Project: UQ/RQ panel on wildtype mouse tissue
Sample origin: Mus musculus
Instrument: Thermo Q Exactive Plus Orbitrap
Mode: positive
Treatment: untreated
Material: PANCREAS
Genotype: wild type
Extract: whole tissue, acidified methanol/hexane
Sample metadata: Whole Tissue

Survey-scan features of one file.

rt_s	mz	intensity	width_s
82	890.589	1.7e4	8
82	907.590	1.9e4	3
82	863.571	3.4e4	51
82	775.551	1.7e4	2
83	869.484	1.8e4	7
83	768.179	1.6e4	2
83	880.608	3.0e4	3
83	834.509	1.9e4	3
83	830.553	2.9e4	3
83	779.566	2.2e4	6
84	874.483	2.7e4	17
84	844.465	1.7e4	1
84	860.532	2.8e4	2
84	805.555	2.0e4	27
84	708.501	1.6e4	1
84	828.507	2.6e4	11
84	714.533	1.6e4	24
85	815.673	3.1e4	5
85	856.517	2.6e4	3
85	785.592	2.2e4	5
85	732.616	3.0e4	66
85	928.580	1.7e4	21
86	875.496	1.6e4	6
86	772.539	3.5e4	4
86	830.544	2.7e4	1
86	844.613	2.0e4	7
87	856.519	2.7e4	3
87	775.549	2.1e4	7
87	864.560	1.6e4	2
87	880.610	3.1e4	3
87	860.531	2.6e4	1
87	822.456	2.4e4	2
88	861.528	1.9e4	3
88	931.524	2.0e4	10
88	869.472	1.9e4	2
88	774.527	2.8e4	2
88	890.603	2.2e4	1
88	768.180	1.6e4	2
89	880.584	2.3e4	1
89	828.511	2.6e4	3
89	830.558	2.7e4	2
89	787.624	2.7e4	13
89	783.578	2.6e4	14
89	834.513	1.9e4	5
90	785.596	2.1e4	1
90	869.483	2.0e4	25
90	797.565	1.6e4	8
90	708.507	2.6e4	18
90	886.548	2.3e4	15
90	890.585	1.7e4	3
91	820.582	1.7e4	8
91	787.630	2.4e4	2
91	814.645	5.1e4	5
91	665.463	1.8e4	4
91	907.594	1.7e4	16
91	722.507	2.4e4	9
91	844.613	1.6e4	8
91	864.562	1.6e4	1
91	878.570	1.8e4	5
92	880.609	2.7e4	3
92	775.535	2.1e4	2
92	822.479	1.9e4	3
92	830.543	2.8e4	2
93	768.929	1.7e4	2
93	880.582	2.5e4	1
93	775.540	2.0e4	2
93	884.530	2.3e4	23
93	772.549	3.4e4	11
93	785.590	1.9e4	7
94	807.502	2.5e4	2
94	830.554	3.1e4	3
94	874.474	2.3e4	1
94	864.554	1.8e4	2
94	874.484	2.2e4	2
95	774.550	3.0e4	15
95	878.576	1.7e4	2
95	856.524	2.6e4	3
95	844.478	1.6e4	14
96	880.585	2.6e4	6
96	808.508	1.6e4	3
96	864.569	1.6e4	1
96	886.559	1.9e4	1
96	861.532	2.2e4	8
96	880.609	2.4e4	2
96	779.567	2.8e4	13
96	822.480	1.8e4	2
97	814.648	4.6e4	7
97	806.514	4.2e4	2
97	616.175	4.4e4	9
97	857.557	1.7e4	1
97	832.533	1.6e4	3
97	815.691	2.1e4	1
97	902.593	2.4e4	3
98	617.181	2.0e4	6
98	657.214	1.6e4	4
98	822.482	1.8e4	3
99	835.520	1.8e4	2
99	890.586	1.8e4	9
99	815.534	2.3e4	12
99	834.500	3.1e4	2
100	832.527	2.3e4	3
100	783.561	1.6e4	3
100	944.484	1.6e4	10
100	861.534	2.7e4	6
100	864.545	1.7e4	3
100	856.596	4.0e4	5
100	875.499	1.8e4	5
100	839.531	5.1e4	43
100	912.553	1.7e4	8
100	764.490	3.3e4	9
100	920.485	2.3e4	4
100	723.496	2.1e4	7
100	902.597	2.0e4	2
101	831.558	2.3e4	9
101	845.511	1.6e4	2
101	854.537	1.9e4	1
101	878.550	1.6e4	2
101	780.038	2.2e4	4
101	872.585	2.0e4	2
101	721.559	1.6e4	9
101	808.510	2.2e4	13
101	862.539	2.7e4	5
101	857.609	2.7e4	2
101	830.564	3.6e4	9
101	822.489	1.9e4	2
101	826.490	1.8e4	4
101	921.494	1.7e4	8
102	815.691	2.3e4	2
102	942.482	1.9e4	28
102	920.475	2.2e4	3
102	788.040	1.7e4	2
102	774.549	2.7e4	7
102	787.506	1.9e4	4
102	825.478	1.6e4	19
103	779.558	3.0e4	5
103	857.571	1.8e4	2
103	785.595	1.6e4	1
103	862.534	2.5e4	2
103	832.541	2.0e4	1
103	927.517	1.9e4	15
103	834.498	3.0e4	7
103	763.471	2.7e4	8
104	797.564	2.0e4	10
104	878.541	1.8e4	3
104	926.518	3.9e4	14
104	799.544	2.7e4	67
104	876.522	2.3e4	1
104	739.546	1.7e4	1
104	829.512	3.5e4	14
104	772.551	3.0e4	7
104	902.568	1.9e4	3
104	783.554	1.8e4	4
105	872.575	3.2e4	11
105	830.548	3.1e4	1
105	826.487	1.6e4	6
105	941.486	2.0e4	2
105	880.585	2.1e4	7
105	856.562	2.1e4	2
105	868.476	2.4e4	1
105	864.555	1.9e4	5
105	807.495	3.5e4	14
105	775.530	2.6e4	7
105	890.597	2.1e4	1
105	873.571	1.9e4	11
106	787.621	1.7e4	5
106	896.492	1.6e4	9
106	875.492	2.7e4	12
106	765.512	2.6e4	5
106	874.480	4.4e4	14
106	850.479	1.8e4	2
107	854.519	1.7e4	2
107	797.569	2.3e4	9
107	797.557	2.0e4	2
107	861.530	1.8e4	2
107	850.497	1.7e4	14
107	714.540	1.7e4	5
107	765.524	1.8e4	1
107	890.579	1.6e4	1
108	774.529	3.3e4	2
108	907.590	1.7e4	3
108	806.513	5.1e4	1
108	736.582	2.5e4	9
108	878.549	1.6e4	2
109	834.498	2.3e4	1
109	890.598	1.9e4	2
109	880.584	2.0e4	2
109	834.512	2.7e4	5
109	844.609	1.6e4	3
110	830.553	2.7e4	1
110	739.547	2.1e4	5
110	787.631	2.2e4	3
110	704.575	3.1e4	5
110	868.470	1.9e4	2
110	768.786	2.2e4	26
110	844.620	1.6e4	2
111	787.621	2.7e4	2
111	772.557	3.0e4	4
111	765.509	2.5e4	4
111	739.564	2.4e4	3
111	902.595	2.0e4	5
111	802.531	2.3e4	1
111	815.674	3.1e4	23
111	880.583	1.7e4	1
111	806.541	4.3e4	1
111	774.550	2.9e4	4
111	880.609	2.2e4	1
111	856.530	1.9e4	7
112	862.534	2.1e4	3
112	721.561	1.6e4	6
112	864.556	1.8e4	6
112	772.554	3.1e4	2
112	775.530	2.4e4	8
112	787.632	2.3e4	2
112	785.589	2.0e4	4
112	868.479	2.1e4	3
113	890.582	2.2e4	5
113	765.527	2.0e4	2
113	876.553	2.5e4	6
113	802.523	2.0e4	2
113	843.684	1.6e4	1
113	868.467	2.3e4	2
113	815.531	1.8e4	3
113	931.524	1.6e4	5
114	857.535	1.6e4	4
114	844.458	1.9e4	2
115	880.585	2.2e4	4
115	739.565	1.8e4	2
115	941.483	2.4e4	41
115	834.498	2.3e4	1
115	844.479	1.7e4	6
116	772.556	3.1e4	6
116	787.622	2.8e4	9
116	785.586	2.0e4	2
116	765.530	1.9e4	2
116	764.514	3.5e4	41
116	868.470	2.0e4	2
116	798.537	3.7e4	82
117	802.529	3.0e4	4
117	765.510	2.7e4	2
117	880.608	2.4e4	2
117	785.596	2.2e4	3
117	775.535	2.2e4	2
117	797.571	2.0e4	4
117	835.524	1.8e4	3
117	878.559	1.6e4	2
118	864.556	1.8e4	3
118	902.572	1.8e4	2
118	902.592	2.4e4	8
118	739.562	2.2e4	3
118	802.520	2.4e4	1
119	744.832	2.7e4	85
119	890.591	2.1e4	3
119	834.511	2.4e4	10
119	868.483	1.9e4	7
119	775.550	2.0e4	2
119	880.586	1.9e4	2
119	843.667	1.9e4	56
119	820.580	1.9e4	7
119	907.602	1.8e4	2
119	834.501	2.3e4	2
119	601.513	2.1e4	2
120	853.512	1.9e4	6
120	856.533	1.7e4	4
120	744.777	2.1e4	60
120	772.569	2.9e4	1
120	717.525	2.4e4	2
120	880.610	2.1e4	1
120	808.582	1.9e4	1
120	739.545	1.7e4	3
120	774.550	3.8e4	2
120	808.572	1.6e4	4
120	797.567	1.6e4	7
121	803.541	1.6e4	3
121	874.489	2.6e4	1
121	765.507	2.4e4	1
121	931.526	1.8e4	12
121	844.614	1.8e4	24
121	880.589	1.6e4	1
121	765.529	2.2e4	3
121	862.541	2.1e4	12
122	772.554	2.8e4	2
122	832.531	2.2e4	7
122	877.558	1.8e4	6
122	802.525	3.7e4	3
122	779.573	3.3e4	21
122	739.565	2.0e4	2
123	880.613	2.3e4	1
123	874.478	2.2e4	3
123	722.510	2.1e4	54
123	835.525	1.7e4	6
124	803.540	1.8e4	3
124	907.591	1.6e4	6
124	878.571	1.6e4	2
124	774.527	4.0e4	3
124	757.559	2.0e4	6
124	774.549	3.9e4	3
124	880.589	2.1e4	9
125	831.560	1.9e4	11
125	808.568	1.6e4	1
125	856.532	1.6e4	3
125	820.581	1.6e4	2
125	820.599	1.9e4	1
125	797.574	1.6e4	5
126	844.479	2.1e4	31
126	772.558	3.2e4	3
126	853.516	1.7e4	17
126	890.599	1.7e4	1
126	757.571	1.9e4	1
126	808.567	1.6e4	2
127	772.568	3.2e4	2
127	830.563	3.6e4	55
127	774.549	3.5e4	2
127	744.278	2.6e4	84
127	878.576	1.9e4	2
127	765.512	2.2e4	1
127	797.563	1.6e4	4
127	831.562	2.0e4	6
127	739.547	1.9e4	14
127	868.484	1.6e4	9
128	803.526	2.2e4	3
128	890.586	1.9e4	5
128	785.593	2.4e4	12
128	757.564	1.6e4	1
128	765.530	2.3e4	7
129	815.674	3.0e4	2
129	808.571	1.7e4	2
130	820.594	1.7e4	2
130	772.577	2.9e4	1
130	877.561	1.6e4	7
130	843.682	1.9e4	2
131	907.593	1.7e4	5
131	843.668	1.6e4	7
131	787.618	2.8e4	10
131	808.577	1.7e4	1
132	744.333	2.5e4	68
132	732.606	2.3e4	2
132	797.567	1.6e4	1
132	732.616	2.6e4	4
132	785.591	2.2e4	3
132	877.570	1.8e4	2
133	797.567	1.8e4	17
133	813.684	2.8e4	12
133	768.847	2.2e4	2
134	862.543	2.0e4	4
134	880.607	1.8e4	1
134	911.555	3.1e4	89
134	863.568	2.5e4	4
134	808.572	1.9e4	1
134	931.527	1.8e4	9
135	839.534	4.3e4	17
135	680.478	2.1e4	4
135	708.506	2.7e4	39
135	787.620	2.7e4	6
135	843.682	1.7e4	1
135	864.551	1.7e4	2
135	903.572	1.6e4	12
136	820.580	2.0e4	8
136	808.593	2.7e4	3
136	765.530	2.3e4	16
136	874.481	2.5e4	13
136	880.591	2.1e4	6
136	832.535	1.8e4	5
137	834.512	2.5e4	8
137	862.545	2.0e4	6
137	832.547	1.6e4	1
137	907.595	1.7e4	12
137	876.559	3.0e4	23
137	890.586	2.0e4	12
138	864.532	1.6e4	2
138	813.696	2.5e4	1
138	785.592	2.7e4	12
138	815.680	2.5e4	1
138	902.591	2.8e4	23
138	874.485	2.0e4	1
138	881.512	1.7e4	1
138	835.525	1.6e4	4
139	843.667	1.6e4	29
139	820.590	1.9e4	1
139	844.615	1.8e4	8
140	874.481	2.2e4	9
140	877.561	1.9e4	14
140	820.578	1.6e4	1
141	787.614	3.0e4	2
141	765.512	1.8e4	2
141	931.520	1.6e4	3
141	861.538	1.8e4	1
142	931.529	1.8e4	6
142	862.542	2.2e4	15
143	772.575	3.2e4	3
143	759.608	3.0e4	69
144	890.592	2.0e4	2
144	820.578	1.6e4	2
144	815.671	2.9e4	7
144	925.511	3.2e4	85
144	864.549	1.6e4	1
144	881.511	1.6e4	5
145	875.499	1.7e4	9
145	680.478	2.1e4	3
145	834.513	1.8e4	2
145	708.508	3.1e4	6
